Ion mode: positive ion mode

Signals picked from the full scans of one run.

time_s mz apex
271 515.254 1.1e1
271 115.970 2.0e1
271 654.149 1.9e1
271 171.997 1.4e1
272 332.223 1.7e1
272 715.152 2.9e1
272 111.984 2.2e1
273 564.367 2.3e1
274 159.969 1.2e1
274 611.169 2.6e1
275 111.021 4.2e1
275 758.207 3.5e1
276 112.965 1.5e1
276 789.203 1.3e1
276 145.932 1.1e1
276 342.222 1.0e1
277 114.973 1.3e1
278 356.238 1.3e1
278 169.981 1.3e1
278 378.103 1.2e1
279 358.146 4.5e1
279 111.023 4.2e1
279 340.083 4.0e1
279 669.176 4.5e1
279 596.183 1.7e1
279 115.968 1.6e1
279 112.021 1.5e1
280 145.938 1.3e1
280 552.258 9.1e0
280 759.209 3.7e1
280 539.241 1.9e1
280 171.999 1.1e1
281 609.192 2.4e1
282 331.156 4.5e1
282 608.388 2.5e1
282 158.011 2.3e1
282 169.985 1.3e1
282 111.522 1.1e1
283 141.964 3.2e1
284 112.018 1.7e1
285 595.171 3.4e1
285 596.184 1.5e1
286 159.971 1.3e1
287 802.247 1.5e1
287 169.983 1.3e1
288 172.003 1.1e1
288 100.511 1.0e1
289 653.439 1.2e1
290 758.357 2.3e1
290 652.427 2.1e1
290 111.990 2.0e1
290 758.033 2.0e1
290 141.965 3.1e1
291 147.048 3.1e1
291 678.092 3.1e1
291 102.016 1.2e1
291 145.931 1.1e1
291 813.692 9.1e0
291 797.675 3.1e1
291 428.074 2.3e1
291 812.672 2.3e1
291 1626.344 1.6e1
292 823.228 2.3e1
292 1565.383 1.5e1
292 1567.330 1.2e1
292 793.199 4.2e1
292 177.060 4.1e1
292 648.081 2.8e1
292 1564.354 2.6e1
292 782.665 2.0e1
292 796.127 1.9e1
292 398.061 1.5e1
293 413.070 3.3e1
293 1594.361 2.7e1
293 1596.387 1.9e1
293 777.330 1.3e1
295 509.133 4.4e1
295 385.134 3.4e1
296 712.265 2.4e1
297 677.224 3.4e1
297 110.020 1.5e1
298 355.123 1.6e1
298 177.051 9.1e0
299 741.220 2.2e1
299 130.012 9.1e0
299 117.935 9.1e0
300 700.200 1.6e1
300 671.192 2.4e1
302 738.127 2.1e1
302 595.176 3.5e1
302 158.007 2.5e1
302 171.996 1.8e1
302 331.089 1.6e1
303 655.192 3.1e1
303 169.982 1.6e1
303 115.969 1.6e1
303 701.184 1.3e1
304 158.011 2.3e1
305 159.968 1.4e1
305 115.966 1.0e1
305 509.138 3.3e1
305 111.988 2.3e1
305 156.970 1.6e1
305 559.135 1.2e1
306 347.082 2.8e1
306 478.123 1.5e1
306 114.972 1.5e1
307 139.992 1.3e1
307 358.267 1.2e1
308 117.937 1.1e1
309 787.222 4.2e1
309 802.234 3.6e1
309 803.214 1.3e1
310 145.934 1.5e1
310 100.511 1.3e1
311 799.191 2.3e1
311 607.170 1.4e1
312 186.961 4.2e1
312 102.015 1.2e1
312 800.173 1.1e1
313 169.979 1.2e1
315 263.974 3.1e1
315 112.957 9.1e0
316 158.008 2.6e1
316 115.968 1.6e1
316 875.179 1.2e1
317 829.190 4.3e1
317 355.096 9.4e0
318 1530.306 3.6e1
318 593.059 1.8e1
318 495.856 1.4e1
318 792.609 1.3e1
318 771.241 1.1e1
318 629.110 1.0e1
318 186.963 3.4e1
318 631.112 1.4e1
319 525.132 2.8e1
319 141.964 4.3e1
320 830.204 2.4e1
320 507.118 3.2e1
320 143.965 9.1e0
321 117.965 1.3e1
321 799.191 1.1e1
321 145.938 1.3e1
322 195.142 3.1e1
322 171.998 1.3e1
322 149.135 1.0e1
323 169.982 1.4e1
323 139.993 1.0e1
326 236.938 1.1e1
327 186.964 3.4e1
327 169.986 1.6e1
327 114.972 1.2e1
328 154.994 1.5e1
328 491.120 2.1e1
329 175.153 2.0e1
329 110.019 1.6e1
330 833.244 3.7e1
331 331.085 4.6e1
331 495.143 2.4e1
331 145.935 1.9e1
331 830.232 1.2e1
332 771.220 2.3e1
332 671.215 1.9e1
332 736.220 2.9e1
333 139.990 1.0e1
333 141.961 3.0e1
334 801.224 4.4e1
334 186.965 3.7e1
334 715.189 1.8e1
334 115.971 1.3e1
334 171.993 1.1e1
334 716.183 1.0e1
334 557.162 1.9e1
334 115.967 1.8e1
336 169.984 1.8e1
336 102.017 1.5e1
336 186.960 5.0e1
336 184.987 1.3e1
336 142.968 1.1e1
338 156.969 1.2e1
339 159.972 1.7e1
339 111.987 1.8e1
341 158.007 2.5e1
341 169.984 1.9e1
341 100.510 1.7e1
341 171.996 1.6e1
342 143.962 9.1e0
343 579.133 2.5e1
343 515.261 1.6e1
344 772.230 1.9e1
347 145.936 1.1e1
348 186.962 4.9e1
349 115.970 1.3e1
349 111.520 1.1e1
350 169.979 1.2e1
350 559.182 1.7e1
350 1301.508 1.1e1
350 219.111 1.1e1
350 236.172 9.1e0
